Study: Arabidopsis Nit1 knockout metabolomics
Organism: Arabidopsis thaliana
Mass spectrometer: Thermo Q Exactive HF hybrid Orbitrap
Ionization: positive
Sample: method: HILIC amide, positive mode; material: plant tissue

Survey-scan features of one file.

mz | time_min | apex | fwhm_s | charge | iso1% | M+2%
148.789 | 5.92 | 9.9e5 | 3 | - | - | -
104.107 | 5.93 | 1.6e6 | 5 | - | - | -
449.108 | 5.93 | 1.0e6 | 4 | 1 | 25 | -
186.022 | 5.93 | 1.4e6 | 3 | - | - | -
340.079 | 5.94 | 2.5e6 | 4 | - | - | -
424.182 | 5.94 | 1.7e6 | 5 | - | - | -
719.123 | 5.94 | 1.4e6 | 4 | - | - | -
235.144 | 5.94 | 1.1e6 | 4 | - | - | -
181.086 | 5.94 | 9.2e5 | 4 | - | - | -
703.149 | 5.95 | 3.4e6 | 3 | 1 | 28 | 9
91.054 | 5.95 | 2.6e6 | 4 | 1 | 6 | -
236.132 | 5.95 | 1.5e6 | 3 | - | - | -
385.125 | 5.95 | 1.2e6 | 6 | 1 | 23 | -
130.065 | 5.95 | 1.2e6 | 2 | - | - | -
354.176 | 5.96 | 7.7e6 | 3 | 1 | 17 | -
147.044 | 5.96 | 4.7e6 | 4 | 1 | 13 | -
119.049 | 5.96 | 2.7e6 | 4 | 1 | 11 | -
175.148 | 5.96 | 2.6e6 | 2 | - | - | -
500.156 | 5.97 | 5.2e6 | 2 | 1 | 27 | -
381.112 | 5.97 | 4.6e6 | 2 | 1 | 17 | -
383.128 | 5.97 | 3.7e6 | 2 | 1 | 21 | -
325.140 | 5.97 | 2.3e6 | 3 | 1 | 34 | -
365.093 | 5.97 | 2.2e6 | 2 | - | - | -
245.186 | 5.97 | 2.1e6 | 3 | - | - | -
219.059 | 5.97 | 1.6e6 | 3 | - | - | -
344.103 | 5.97 | 1.4e6 | 3 | - | - | -
132.081 | 5.97 | 1.4e6 | 2 | - | - | -
380.104 | 5.97 | 1.3e6 | 3 | - | - | -
171.092 | 5.97 | 9.7e5 | 2 | - | - | -
147.048 | 5.98 | 5.9e6 | 4 | - | - | -
221.085 | 5.98 | 3.4e6 | 2 | 1 | 10 | -
366.101 | 5.98 | 3.0e6 | 3 | 1 | 18 | -
478.213 | 5.98 | 3.0e6 | 2 | - | - | -
558.191 | 5.98 | 2.8e6 | 2 | 1 | 30 | -
118.065 | 5.98 | 2.0e6 | 16 | - | - | -
396.138 | 5.98 | 1.6e6 | 2 | 1 | 24 | -
99.781 | 5.98 | 1.0e6 | 3 | - | - | -
496.106 | 5.98 | 4.9e6 | 2 | 1 | 20 | -
479.080 | 5.98 | 4.1e6 | 2 | 1 | 22 | -
99.778 | 5.98 | 1.4e6 | 3 | - | - | -
295.085 | 5.98 | 1.4e6 | 11 | - | - | -
165.058 | 5.99 | 6.1e6 | 5 | 1 | 7 | 6
131.069 | 6.00 | 5.7e6 | 1 | - | - | -
448.203 | 6.00 | 2.1e6 | 2 | 1 | 33 | -
119.053 | 6.00 | 9.3e5 | 4 | - | - | -
117.057 | 6.00 | 1.3e6 | 2 | - | - | -
485.166 | 6.01 | 5.7e6 | 5 | 1 | 27 | -
449.069 | 6.01 | 4.3e6 | 2 | 1 | 15 | 8
483.122 | 6.01 | 4.2e6 | 2 | 1 | 20 | 11
470.145 | 6.01 | 2.9e6 | 3 | 1 | 21 | -
351.101 | 6.01 | 2.6e6 | 3 | 1 | 15 | -
418.192 | 6.01 | 2.5e6 | 2 | 1 | 25 | -
189.048 | 6.01 | 2.2e6 | 3 | - | - | -
174.037 | 6.01 | 2.1e6 | 2 | - | - | -
498.170 | 6.01 | 2.0e6 | 3 | 1 | 28 | -
355.187 | 6.01 | 1.5e6 | 3 | 1 | 19 | -
92.276 | 6.01 | 1.2e6 | 2 | - | - | -
190.056 | 6.01 | 1.1e6 | 2 | - | - | -
173.030 | 6.01 | 1.1e6 | 2 | - | - | -
208.057 | 6.01 | 1.0e6 | 3 | - | - | -
350.094 | 6.02 | 1.1e6 | 3 | - | - | -
498.093 | 6.03 | 8.0e6 | 2 | 1 | 21 | -
377.146 | 6.03 | 2.7e6 | 3 | 1 | 19 | -
418.136 | 6.03 | 3.3e6 | 2 | 1 | 19 | -
90.092 | 6.03 | 2.9e6 | 3 | - | - | -
328.089 | 6.03 | 2.4e6 | 2 | - | - | -
118.086 | 6.03 | 1.7e6 | 5 | - | - | -
386.145 | 6.03 | 1.5e6 | 13 | - | - | -
321.145 | 6.03 | 1.3e6 | 5 | - | - | -
432.151 | 6.03 | 9.5e5 | 3 | 1 | 22 | -
388.124 | 6.04 | 4.2e6 | 3 | 1 | 16 | -
387.140 | 6.05 | 2.6e6 | 2 | 1 | 15 | -
352.161 | 6.05 | 9.3e5 | 3 | - | - | -
100.076 | 6.06 | 7.6e6 | 7 | - | - | -
141.087 | 6.06 | 2.6e6 | 4 | - | - | -
234.099 | 6.06 | 2.2e6 | 3 | - | - | -
139.084 | 6.06 | 1.1e6 | 4 | - | - | -
279.134 | 6.06 | 7.9e6 | 4 | 1 | 15 | -
502.193 | 6.06 | 5.8e6 | 3 | 1 | 25 | 6
530.225 | 6.06 | 1.3e6 | 3 | 1 | 24 | -
654.240 | 6.06 | 1.1e6 | 2 | 1 | 31 | -
206.121 | 6.06 | 9.6e5 | 3 | - | - | -
379.043 | 6.07 | 6.9e6 | 4 | 1 | 15 | 8
523.122 | 6.07 | 6.3e6 | 2 | 1 | 26 | 9
507.148 | 6.07 | 5.4e6 | 2 | 1 | 24 | -
156.113 | 6.07 | 5.1e6 | 7 | - | - | -
146.064 | 6.07 | 3.5e6 | 15 | - | - | -
367.169 | 6.07 | 3.0e6 | 3 | 1 | 23 | 7
363.069 | 6.07 | 2.3e6 | 3 | 1 | 19 | -
140.096 | 6.07 | 2.1e6 | 2 | - | - | -
140.095 | 6.07 | 1.9e6 | 4 | - | - | -
130.050 | 6.07 | 1.9e6 | 4 | 1 | 6 | -
532.218 | 6.07 | 1.9e6 | 3 | 1 | 33 | -
140.085 | 6.07 | 1.5e6 | 2 | - | - | -
529.204 | 6.07 | 1.3e6 | 2 | - | - | -
243.146 | 6.07 | 1.3e6 | 2 | - | - | -
543.221 | 6.07 | 9.5e5 | 2 | 1 | 27 | -
684.251 | 6.07 | 9.5e5 | 2 | - | - | -
130.065 | 6.08 | 5.5e6 | 2 | - | - | -
325.104 | 6.08 | 5.2e6 | 2 | 1 | 17 | -
